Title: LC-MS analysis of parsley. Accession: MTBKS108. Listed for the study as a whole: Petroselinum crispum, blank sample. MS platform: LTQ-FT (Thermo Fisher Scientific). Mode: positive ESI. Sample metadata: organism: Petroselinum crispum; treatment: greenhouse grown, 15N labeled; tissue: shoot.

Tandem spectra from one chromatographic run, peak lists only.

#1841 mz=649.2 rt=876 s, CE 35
- mid, 10-30%: 210.9	271.3	306.9	342.8	364.1	380.0	426.3	443.0	447.1	467.0	571.1	630.7
- high, 30-70%: 272.8	396.9	458.7	587.1	613.0
- top, >70%: 445.0

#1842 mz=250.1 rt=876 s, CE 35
- low, <10%: 81.2	95.0	116.2	131.0	132.2	143.1	164.0	177.0	188.8	194.3	202.2	205.2	223.5
- mid, 10-30%: 120.1	149.9	170.5	178.0	206.1	207.5	222.2
- high, 30-70%: 119.1	136.1
- top, >70%: 203.3	204.2	232.1

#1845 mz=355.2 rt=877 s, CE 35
- low, <10%: 131.0	133.0	156.8	162.8	180.9	199.3	267.0	278.8	317.3	338.0	346.2
- mid, 10-30%: 119.0	141.3	167.1	175.1	193.1	195.2	225.1	293.2	309.3	311.4	313.1	314.1	319.1	327.3
- high, 30-70%: 151.0	326.4
- top, >70%: 337.1

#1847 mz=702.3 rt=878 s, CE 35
- mid, 10-30%: 494.2	511.1	556.2	648.6
- high, 30-70%: 338.0	512.2	604.1
- top, >70%: 536.1

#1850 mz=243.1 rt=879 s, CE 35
- low, <10%: 168.9	215.1
- mid, 10-30%: 85.0	145.1	225.0
- high, 30-70%: 129.0
- top, >70%: 197.0

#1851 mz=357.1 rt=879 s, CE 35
- low, <10%: 119.1	153.2	207.2	235.2	265.0
- mid, 10-30%: 161.1	177.1	339.3
- high, 30-70%: 338.4
- top, >70%: 195.0

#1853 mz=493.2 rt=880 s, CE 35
- low, <10%: 149.0	330.8	341.0	363.0	395.2	456.9
- mid, 10-30%: 475.0
- top, >70%: 151.0

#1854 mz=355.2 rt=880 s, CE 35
- low, <10%: 116.9	130.9	133.3	163.1	195.3	215.2	217.2	221.3	296.8	310.2	319.3	332.1
- mid, 10-30%: 149.1	175.0	181.0	193.0	234.9	264.7	267.2	292.9	309.3	313.2	327.4	331.1	336.5
- high, 30-70%: 151.0
- top, >70%: 326.4	337.3

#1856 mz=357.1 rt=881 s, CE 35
- low, <10%: 151.1	189.1	296.8
- mid, 10-30%: 161.0	207.0	235.0	339.2
- high, 30-70%: 177.0	338.3
- top, >70%: 195.0

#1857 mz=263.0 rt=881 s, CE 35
- low, <10%: 149.1	173.0	175.0	177.0	199.1	205.0
- mid, 10-30%: 203.1	227.1	235.0	244.3
- top, >70%: 217.0	245.1

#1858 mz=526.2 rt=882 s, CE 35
- mid, 10-30%: 184.0	200.0	304.1	319.1	334.2	347.4	351.3	375.9	395.3	427.3	481.8	484.0	496.2	506.4
- high, 30-70%: 273.8	354.6	374.5	378.0	421.5	422.2	436.1
- top, >70%: 350.1	365.0	508.1

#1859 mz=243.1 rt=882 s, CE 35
- low, <10%: 169.0	215.2
- mid, 10-30%: 84.9	129.0	145.1	225.1
- top, >70%: 197.1

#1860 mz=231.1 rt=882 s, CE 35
- low, <10%: 125.0	171.1	213.0
- mid, 10-30%: 71.0
- top, >70%: 143.0

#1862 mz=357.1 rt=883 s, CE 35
- low, <10%: 119.2	189.1	313.2	314.4
- mid, 10-30%: 151.1	207.0	321.0
- high, 30-70%: 177.1	338.5	339.2
- top, >70%: 195.1

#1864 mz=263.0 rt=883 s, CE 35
- low, <10%: 131.0	149.1	172.9	191.0	201.0	206.1	219.0	227.1	235.0	263.2
- mid, 10-30%: 244.2
- high, 30-70%: 245.1
- top, >70%: 216.9

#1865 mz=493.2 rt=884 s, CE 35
- low, <10%: 150.4	331.1	361.4	475.1
- top, >70%: 151.0

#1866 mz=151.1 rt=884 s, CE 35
- high, 30-70%: 104.9
- top, >70%: 133.0

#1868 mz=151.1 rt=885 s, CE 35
- high, 30-70%: 105.0
- top, >70%: 132.9

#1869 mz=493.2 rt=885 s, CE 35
- top, >70%: 151.1

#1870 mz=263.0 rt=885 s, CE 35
- low, <10%: 119.1	161.1	187.0	203.2	247.0	263.4
- mid, 10-30%: 130.9	149.1	206.1	227.0	235.1	244.4
- high, 30-70%: 245.1
- top, >70%: 217.0

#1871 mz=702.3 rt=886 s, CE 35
- mid, 10-30%: 510.1	526.0	658.2
- high, 30-70%: 322.9	338.1	391.8	522.4	567.0	586.1	619.5	626.4	684.2
- top, >70%: 536.2

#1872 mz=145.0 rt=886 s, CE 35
- mid, 10-30%: 99.0
- top, >70%: 126.9

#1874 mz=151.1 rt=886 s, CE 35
- high, 30-70%: 104.9
- top, >70%: 132.9

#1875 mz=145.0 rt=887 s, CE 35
- mid, 10-30%: 99.0
- top, >70%: 126.9

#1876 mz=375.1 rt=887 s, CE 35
- low, <10%: 147.2	187.0	207.1	240.9	253.2	257.3	258.7	259.3	271.1	283.3	328.7	344.7
- mid, 10-30%: 151.1	287.1	314.9	339.2	352.2
- high, 30-70%: 312.4	313.0
- top, >70%: 195.1	213.1	357.0

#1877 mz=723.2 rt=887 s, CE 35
- mid, 10-30%: 259.2	439.1	678.8
- high, 30-70%: 380.9	442.9	449.9	456.7	487.5	499.3	624.9	663.3
- top, >70%: 705.2

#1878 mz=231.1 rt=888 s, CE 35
- low, <10%: 124.9	171.1	213.0
- mid, 10-30%: 71.0
- top, >70%: 142.9

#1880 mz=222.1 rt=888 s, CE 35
- low, <10%: 112.9	169.0	203.9
- mid, 10-30%: 204.8
- top, >70%: 186.8

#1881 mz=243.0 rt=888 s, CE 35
- low, <10%: 215.2
- mid, 10-30%: 85.0	129.0	145.0	225.0
- top, >70%: 197.0

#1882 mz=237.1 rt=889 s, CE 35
- low, <10%: 180.0	191.0
- mid, 10-30%: 151.0	167.0	219.1
- top, >70%: 166.0

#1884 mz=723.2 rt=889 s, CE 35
- mid, 10-30%: 448.9	577.0
- high, 30-70%: 296.8	511.3	589.1
- top, >70%: 663.3

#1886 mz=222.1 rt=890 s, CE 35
- low, <10%: 113.0	169.0	203.8
- mid, 10-30%: 204.8
- top, >70%: 186.8

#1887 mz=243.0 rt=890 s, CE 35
- low, <10%: 169.1	215.2	224.1
- mid, 10-30%: 85.0	145.1	225.1
- high, 30-70%: 128.9
- top, >70%: 197.0

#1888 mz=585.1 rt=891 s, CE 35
- low, <10%: 199.7	219.0	267.0	291.3	342.9	362.9	397.4	408.4	435.2	462.9	474.1	483.2	522.7	549.4
- mid, 10-30%: 261.0	320.5	393.1	396.7	405.0	423.2	433.0	450.9	452.2
- high, 30-70%: 453.3	566.8
- top, >70%: 381.2

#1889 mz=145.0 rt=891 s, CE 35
- mid, 10-30%: 98.9
- top, >70%: 126.9

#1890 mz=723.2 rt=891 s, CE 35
- mid, 10-30%: 546.9
- high, 30-70%: 211.8	261.0	321.1	381.0	633.4	663.6	664.4
- top, >70%: 573.7	662.8

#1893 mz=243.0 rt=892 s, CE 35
- low, <10%: 169.1	215.2	224.1
- mid, 10-30%: 84.9	129.0	145.0	225.1
- top, >70%: 197.1

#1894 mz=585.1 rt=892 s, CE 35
- low, <10%: 369.5	385.1	405.2	439.2	487.2	505.5	525.3	549.3
- mid, 10-30%: 180.8	261.1	286.9	305.3	313.1	321.3	393.4	409.0	410.9	451.3	455.1	462.9	495.3	539.0
- high, 30-70%: 332.8	423.0	453.3	493.1	567.0
- top, >70%: 381.2

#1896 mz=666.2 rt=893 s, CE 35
- low, <10%: 323.8	366.6	400.6	498.6	532.2	612.4	627.5	631.5
- mid, 10-30%: 309.4	365.1	458.9	630.6	648.1
- top, >70%: 648.7

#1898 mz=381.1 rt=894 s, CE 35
- low, <10%: 262.1	265.1	293.1	321.0	345.0
- mid, 10-30%: 290.9
- high, 30-70%: 319.0	363.2
- top, >70%: 201.0	219.0

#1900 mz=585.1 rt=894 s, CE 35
- low, <10%: 175.1	261.1	265.1	315.3	319.1	320.8	333.0	375.1	425.1	480.9	523.2
- mid, 10-30%: 348.7	384.9	392.9	403.3	405.0	409.2	423.1	439.3	451.3	455.1	486.8	493.3	549.2
- high, 30-70%: 453.3	495.3
- top, >70%: 381.1	567.1

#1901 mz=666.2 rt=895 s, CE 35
- low, <10%: 269.5	271.0	322.9	323.9	365.2	438.4	456.9	457.5	459.0	517.0	520.0	583.9	600.1	612.4
- mid, 10-30%: 307.1	337.8	439.1	446.5	496.1	498.9	523.2	557.9	631.0
- high, 30-70%: 647.3	649.2
- top, >70%: 648.5

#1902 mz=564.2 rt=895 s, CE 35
- low, <10%: 251.0	352.3
- mid, 10-30%: 206.7	259.7	297.0	311.1	323.7	325.0	363.5	370.7	372.0	378.0	380.1	381.0	384.5	387.6	412.2	431.2	447.4	527.8	547.6
- high, 30-70%: 342.4	360.6	396.2	413.0	427.1	465.5
- top, >70%: 414.0

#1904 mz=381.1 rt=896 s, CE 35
- low, <10%: 210.1	230.9	321.2
- mid, 10-30%: 290.3	345.2
- high, 30-70%: 291.1	319.0
- top, >70%: 201.0	219.0	363.1

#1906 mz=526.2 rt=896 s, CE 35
- mid, 10-30%: 167.0	273.1	320.1	334.3	345.1	392.0	396.2	414.0	431.7	438.0	465.9	509.2
- high, 30-70%: 240.8	306.0	332.7	346.8	348.9	389.3	410.4	418.0	421.0	459.1	467.3	508.0
- top, >70%: 352.2	365.2	366.4	428.3

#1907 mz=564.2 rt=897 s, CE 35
- mid, 10-30%: 247.4	254.1	255.2	313.2	350.9	376.9	388.0	395.2	396.0	398.1	431.4	467.9	527.3	546.5
- high, 30-70%: 189.0	359.4	371.1	372.2	377.8	392.0	413.1	430.1	442.5	505.1	538.9	545.3
- top, >70%: 360.1	414.0

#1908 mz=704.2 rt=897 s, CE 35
- low, <10%: 200.9	239.2	242.9	334.9	392.6	396.7	414.7	474.9	503.2	533.1	538.8	650.4	651.2	668.1
- mid, 10-30%: 287.1	329.1	451.0	520.9
- high, 30-70%: 219.0	347.2
- top, >70%: 364.8

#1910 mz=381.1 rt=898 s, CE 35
- low, <10%: 261.1	273.1	291.2	337.3	344.6	345.2	351.0
- mid, 10-30%: 290.6
- high, 30-70%: 319.1	363.0
- top, >70%: 200.9	219.0

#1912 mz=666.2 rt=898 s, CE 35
- low, <10%: 265.0	366.3	457.1	492.3	609.2	613.4	647.4
- mid, 10-30%: 338.8	630.3
- top, >70%: 648.6

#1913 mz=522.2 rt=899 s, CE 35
- low, <10%: 163.0	289.0	298.9	306.9	330.7	339.5	346.8	357.1	399.2	418.0	419.8	436.4	477.8	485.7
- mid, 10-30%: 180.1	239.5	283.6	324.6	360.4	388.2	486.7
- high, 30-70%: 325.2	342.7	424.3
- top, >70%: 504.6

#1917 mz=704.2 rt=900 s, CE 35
- low, <10%: 201.1	208.7	219.5	257.1	260.9	280.9	375.2	396.7	457.2	486.8	502.9	504.7	538.8	570.0	633.0	668.4
- mid, 10-30%: 287.0	302.9
- high, 30-70%: 218.9	329.0	347.1	520.9
- top, >70%: 365.0
